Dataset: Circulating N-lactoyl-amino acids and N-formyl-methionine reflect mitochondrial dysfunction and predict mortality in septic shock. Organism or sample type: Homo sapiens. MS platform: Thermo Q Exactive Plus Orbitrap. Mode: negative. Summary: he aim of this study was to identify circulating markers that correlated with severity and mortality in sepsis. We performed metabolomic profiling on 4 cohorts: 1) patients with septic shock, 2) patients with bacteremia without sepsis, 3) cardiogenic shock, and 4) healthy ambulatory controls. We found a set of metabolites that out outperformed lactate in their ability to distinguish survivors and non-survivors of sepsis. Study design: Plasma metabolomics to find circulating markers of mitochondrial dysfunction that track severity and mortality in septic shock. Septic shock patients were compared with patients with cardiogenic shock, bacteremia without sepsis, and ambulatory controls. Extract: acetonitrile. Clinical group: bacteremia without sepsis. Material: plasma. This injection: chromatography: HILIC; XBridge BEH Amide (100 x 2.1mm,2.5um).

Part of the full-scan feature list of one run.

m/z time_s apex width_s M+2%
141.028 376 9.8e5 9 -
125.005 376 9.2e5 37 -
575.495 376 3.6e5 15 -
347.021 376 3.1e5 32 -
885.964 376 2.8e5 15 -
183.014 376 2.7e5 30 -
96.009 376 2.5e5 151 -
113.993 376 2.3e5 6 -
731.013 376 2.0e5 11 -
802.954 376 2.0e5 11 -
328.000 376 1.2e5 8 -
413.171 377 5.5e5 5 -
368.977 377 3.9e5 9 -
81.991 377 3.8e5 31 -
155.002 378 1.3e6 26 -
279.092 378 1.2e6 7 -
113.024 378 1.2e6 5 -
119.035 378 8.3e5 13 -
663.047 378 8.3e5 5 -
97.030 378 7.2e5 3 -
185.076 378 6.0e5 3 -
181.072 378 4.4e5 6 -
159.030 378 2.8e5 3 -
687.008 378 2.8e5 5 -
95.014 378 2.4e5 3 -
281.088 378 2.3e5 14 -
74.025 378 2.0e5 31 -
357.029 378 1.8e5 5 -
114.020 378 1.7e5 549 -
703.040 378 1.7e5 5 -
86.025 378 1.6e5 29 -
123.048 378 1.5e5 13 -
253.032 378 1.3e5 5 -
149.055 378 1.2e5 7 -
131.046 379 1.1e6 7 -
94.981 379 1.0e6 6 -
104.036 379 9.9e5 5 -
377.086 379 9.4e5 5 -
107.046 379 8.4e5 5 -
427.126 379 7.5e5 3 -
129.019 379 7.0e5 3 -
404.105 379 7.0e5 6 -
118.051 379 6.3e5 5 -
693.059 379 5.1e5 3 -
496.179 379 5.0e5 5 -
204.971 379 4.5e5 14 -
117.019 379 4.5e5 6 -
621.037 379 4.3e5 5 -
694.060 379 4.1e5 3 -
166.984 379 3.9e5 5 -
515.098 379 3.8e5 3 -
286.974 379 3.7e5 14 -
131.035 379 3.6e5 14 -
433.146 379 3.3e5 3 -
268.086 379 3.2e5 5 -
457.030 379 2.9e5 3 -
182.032 379 2.8e5 12 -
395.056 379 2.8e5 5 -
379.083 379 2.6e5 5 -
72.993 379 2.5e5 7 -
191.056 379 2.5e5 13 -
487.178 379 2.5e5 5 -
539.033 379 2.5e5 6 -
255.072 379 2.5e5 8 -
157.523 379 2.4e5 5 -
605.005 379 2.2e5 3 -
113.036 379 2.0e5 14 -
127.051 379 1.9e5 7 -
105.019 379 1.9e5 7 -
163.025 379 1.7e5 13 -
76.970 379 1.7e5 5 -
173.057 379 1.5e5 7 -
733.051 379 1.5e5 5 -
227.115 379 1.5e5 5 -
316.115 379 1.4e5 5 -
176.044 379 1.1e5 11 -
367.105 379 1.1e5 8 -
253.057 379 8.4e4 7 -
433.012 379 7.1e4 7 -
110.009 379 7.0e4 5 -
149.045 381 1.2e6 12 -
649.095 381 8.3e5 5 32
627.113 381 6.1e5 5 -
671.077 381 5.7e5 5 46
132.030 381 3.0e5 64 -
258.109 381 2.2e5 5 -
166.015 381 2.1e5 5 -
261.073 381 2.0e5 5 -
122.025 381 2.0e5 39 -
201.026 381 1.9e5 8 -
431.023 381 1.6e5 5 -
293.176 381 1.2e5 6 -
115.076 381 1.2e5 39 -
126.020 381 8.2e4 10 -
147.030 382 4.2e5 13 -
247.094 382 1.3e5 7 -
90.019 382 9.5e4 385 -
396.115 383 6.3e5 6 -
158.989 383 1.0e5 23 -
185.057 383 8.5e4 8 -
204.099 383 6.8e4 5 -
156.991 384 1.0e6 23 -
529.158 384 6.6e5 6 -
100.986 384 6.4e5 17 -
112.937 384 3.9e5 5 -
203.068 384 1.8e5 10 -
528.162 384 1.6e5 6 -
80.012 384 1.3e5 13 -
144.976 384 9.5e4 13 -
244.094 385 1.5e5 10 -
255.048 385 1.5e5 7 -
270.943 385 1.3e5 12 -
213.100 385 1.1e5 6 -
434.949 385 1.1e5 13 -
277.042 385 1.1e5 6 -
182.989 385 9.6e4 11 -
96.970 385 6.4e4 13 -
233.078 387 7.2e5 9 -
215.068 387 6.6e5 7 -
171.041 387 4.6e5 7 -
255.060 387 2.6e5 7 -
622.168 387 2.0e5 6 -
211.034 387 1.4e5 7 -
352.946 387 1.3e5 11 -
285.990 387 1.2e5 11 -
260.089 387 1.2e5 7 -
189.052 387 9.3e4 7 -
262.955 387 7.0e4 11 -
188.939 387 6.5e4 11 -
97.030 387 6.4e4 13 -
353.149 388 4.9e5 11 -
105.038 388 3.1e5 23 -
416.145 388 2.9e5 6 -
389.126 388 2.0e5 10 -
229.094 388 1.7e5 12 -
257.126 388 1.1e5 9 -
508.219 388 1.1e5 10 -
435.152 388 8.6e4 11 -
335.139 388 7.2e4 11 -
391.123 388 6.9e4 12 -
325.114 388 6.5e4 5 -
352.146 388 6.1e4 10 -
172.958 389 4.1e5 9 -
91.030 389 1.8e5 11 -
296.038 390 5.8e5 6 7
344.006 390 2.6e5 7 -
296.086 390 9.8e4 7 -
342.998 390 7.7e4 6 -
274.105 392 6.7e5 7 -
372.072 392 1.0e5 5 -
114.933 392 9.9e4 8 -
171.139 392 6.7e4 21 -
97.960 393 1.0e6 4 -
178.963 393 9.9e5 7 -
336.859 393 9.6e5 5 -
112.937 393 9.4e5 6 -
238.892 393 7.9e5 6 -
79.957 393 5.2e5 4 -
456.808 393 5.1e5 5 -
358.841 393 3.5e5 6 -
218.905 393 2.9e5 6 -
478.790 393 2.3e5 6 -
411.020 393 2.1e5 6 -
380.823 393 1.9e5 7 -
342.876 393 1.9e5 7 -
120.938 393 1.8e5 6 -
632.205 393 1.8e5 7 -
232.883 393 1.5e5 5 -
500.771 393 1.4e5 5 -
338.855 393 1.3e5 4 -
314.877 393 1.3e5 5 -
136.953 393 1.1e5 6 -
451.117 393 9.7e4 5 -
522.754 393 9.0e4 5 -
92.026 393 8.1e4 21 -
240.887 393 7.7e4 6 -
180.959 393 7.4e4 5 -
433.002 393 7.0e4 7 -
352.833 393 6.8e4 5 -
161.948 393 6.2e4 6 -
142.051 393 6.2e4 13 -
260.873 394 5.6e5 7 -
227.104 394 3.5e5 10 -
402.805 394 1.8e5 7 -
230.031 394 1.5e5 7 -
134.916 394 1.3e5 7 -
248.973 394 1.1e5 19 -
379.069 394 9.9e4 8 -
180.942 394 9.8e4 6 -
544.736 394 8.9e4 6 -
331.839 394 8.1e4 6 -
424.880 394 6.9e4 7 -
397.079 395 9.1e5 4 -
396.083 395 2.1e5 8 -
240.938 395 2.0e5 10 -
288.950 395 7.6e4 7 -
276.847 395 7.3e4 7 -
116.929 396 5.9e5 6 -
282.948 396 3.3e5 10 -
117.016 396 1.4e5 6 -
210.972 396 1.0e5 7 -
201.052 396 8.9e4 6 -
284.125 396 8.5e4 6 -
175.025 398 1.1e6 7 -
149.046 398 6.6e5 5 -
172.958 398 3.7e5 4 -
147.041 398 2.8e5 6 -
203.068 398 2.0e5 11 -
239.115 398 1.9e5 4 -
157.014 398 1.8e5 5 -
300.120 398 1.0e5 5 -
134.018 398 7.6e4 7 -
316.115 398 6.7e4 5 -
101.061 399 9.1e5 27 -
335.048 399 7.0e5 4 -
83.025 399 7.0e5 13 -
190.036 399 2.6e5 27 -
139.040 399 2.3e5 5 -
219.051 399 1.2e5 33 -
116.072 399 1.1e5 69 -
150.013 399 8.5e4 11 -
397.079 400 5.5e5 10 -
289.068 400 2.6e5 12 -
391.009 400 2.5e5 15 -
129.056 400 1.5e5 545 -
117.056 400 6.2e4 23 -
215.067 401 8.0e5 8 -
174.041 401 2.1e5 6 -
143.108 401 1.5e5 246 -
129.067 401 9.8e4 10 -
643.104 402 1.1e6 7 -
88.040 402 1.0e6 6 -
951.159 402 1.0e6 6 -
143.083 402 8.3e5 7 -
913.212 402 7.8e5 5 -
145.540 402 7.7e5 3 -
187.072 402 6.8e5 7 -
157.098 402 4.7e5 7 -
168.006 402 4.4e5 6 -
114.056 402 4.0e5 8 -
625.114 402 3.5e5 6 -
73.023 402 1.8e5 5 -
87.032 402 1.7e5 7 -
201.088 402 1.6e5 9 -
123.545 402 1.6e5 8 -
294.084 402 1.6e5 7 -
229.083 402 1.5e5 8 -
175.073 402 1.4e5 8 -
160.025 402 1.2e5 10 -
189.088 402 1.2e5 10 -
100.041 402 1.1e5 8 -
157.062 402 1.1e5 8 -
636.085 402 9.7e4 8 -
135.045 402 9.2e4 352 -
164.510 403 1.2e6 6 -
165.009 403 1.1e6 7 -
159.114 403 8.3e5 6 -
233.078 403 7.7e5 9 -
505.040 403 7.3e5 5 -
989.105 403 5.7e5 5 -
203.104 403 5.5e5 6 -
82.259 403 4.6e5 7 -
681.049 403 4.5e5 9 -
369.060 403 4.3e5 7 -
77.298 403 4.0e5 7 -
697.016 403 3.9e5 5 -
659.569 403 3.8e5 3 -
337.021 403 3.6e5 7 -
366.986 403 3.6e5 8 -
284.033 403 3.5e5 5 -
332.027 403 3.5e5 7 -
86.025 403 3.3e5 8 -
663.061 403 3.2e5 5 -
426.998 403 3.2e5 8 -
169.977 403 2.9e5 7 -
311.019 403 2.8e5 7 -
347.003 403 2.6e5 19 -
244.001 403 2.5e5 6 -
255.233 403 1.9e5 246 -
236.023 403 1.9e5 8 -
269.009 403 1.7e5 3 -
505.542 403 1.7e5 3 -
73.231 403 1.6e5 5 -
101.048 403 1.3e5 6 -
173.057 403 1.1e5 7 -
124.040 403 9.7e4 542 -
171.077 403 8.5e4 10 -
340.022 405 8.9e5 6 -
305.099 405 1.6e5 7 -
102.020 405 1.2e5 9 -
973.140 405 1.0e5 10 -
75.009 406 2.9e5 418 -
237.007 406 2.5e5 9 -
165.040 407 1.3e6 13 -
209.030 407 1.1e6 10 -
83.025 407 7.8e5 9 -
118.999 407 1.4e5 12 -
117.056 407 7.3e4 494 -
137.036 407 6.8e4 60 -
87.009 408 8.7e5 6 -
91.030 408 2.0e5 13 -
115.077 408 1.1e5 301 -
703.032 408 1.1e5 7 -
188.057 408 1.1e5 6 -
157.123 408 1.1e5 336 -
272.072 408 9.7e4 6 -
141.022 408 7.3e4 18 -
171.139 408 6.4e4 264 -
294.994 409 6.6e5 8 -
307.079 409 3.8e5 6 -
293.998 409 1.7e5 8 -
665.085 409 1.5e5 12 -
154.999 409 1.4e5 10 -
217.016 409 1.1e5 8 -
313.005 409 1.1e5 27 -
337.041 409 1.1e5 8 -
166.015 409 1.0e5 21 -
129.092 409 6.6e4 288 -
130.023 409 6.5e4 15 -
433.015 410 3.0e5 14 -
74.025 410 1.2e5 280 -
627.138 410 1.1e5 7 -
305.063 410 1.0e5 6 -
141.011 410 6.6e4 10 -
401.070 412 3.1e5 7 -
687.067 412 9.2e4 10 -
129.019 413 9.7e5 17 -
335.048 413 5.0e5 15 -
449.153 413 2.7e5 5 -
146.046 413 1.3e5 23 -
407.090 413 1.0e5 6 -
515.018 413 8.7e4 12 -
224.073 413 7.7e4 5 -
709.050 413 7.1e4 8 -
280.043 413 6.4e4 7 -
99.007 414 1.0e6 78 -
156.991 414 6.8e5 60 -
92.035 414 6.5e5 503 -
215.010 414 1.2e5 335 -
439.033 414 9.7e4 39 -
118.942 414 8.4e4 49 -
351.022 414 6.4e4 22 -
133.014 415 1.0e6 38 -
101.061 415 8.8e5 15 -
101.025 415 5.9e5 352 -
335.158 415 2.7e5 6 -
357.030 415 2.3e5 37 -
341.178 415 9.9e4 6 -
213.002 415 8.9e4 37 -
373.003 415 6.8e4 21 -
141.011 415 6.1e4 28 -
342.000 416 2.6e5 29 -
96.970 416 2.1e5 12 -
127.001 416 8.2e4 70 -
341.109 416 6.4e4 19 -
136.033 418 1.1e6 15 -
83.025 418 6.0e5 471 -
293.136 418 4.5e5 11 -
299.156 418 1.5e5 10 -
122.025 418 1.3e5 186 -
173.093 418 6.5e4 10 -
177.041 418 6.2e4 164 -
295.005 418 6.1e4 69 -
115.004 419 1.3e5 100 -
296.038 419 9.5e4 17 -
112.041 419 6.7e4 390 -
253.032 420 1.6e5 16 -
99.009 421 8.0e4 273 -
307.151 423 3.9e5 10 -
313.172 423 1.2e5 13 -
245.126 423 7.1e4 8 -
187.109 423 6.3e4 6 -
136.033 424 9.5e5 30 -
120.012 424 6.5e5 11 5
260.999 424 5.7e5 17 8
151.985 424 1.6e5 10 -
343.002 424 1.0e5 21 -
240.016 424 7.6e4 13 -
74.007 424 7.1e4 13 -
217.120 424 6.3e4 6 -
276.973 424 6.2e4 14 -
195.051 425 9.6e5 97 2
300.991 425 1.4e5 19 -
135.030 426 1.1e6 49 -
121.030 426 3.8e5 509 -
119.976 426 3.3e5 14 -
91.030 426 1.8e5 21 -
122.976 426 1.8e5 14 -
191.056 426 1.2e5 111 -
503.162 426 8.0e4 18 -
154.062 432 6.6e5 20 -
221.060 432 1.4e5 13 -
203.104 433 1.3e5 8 -
172.958 435 1.0e6 12 -
100.986 437 2.8e5 257 -
142.996 437 7.5e4 74 -
147.041 438 8.0e4 47 -
328.985 441 1.4e5 65 -
344.959 442 6.7e4 57 -
302.147 442 6.3e4 8 -
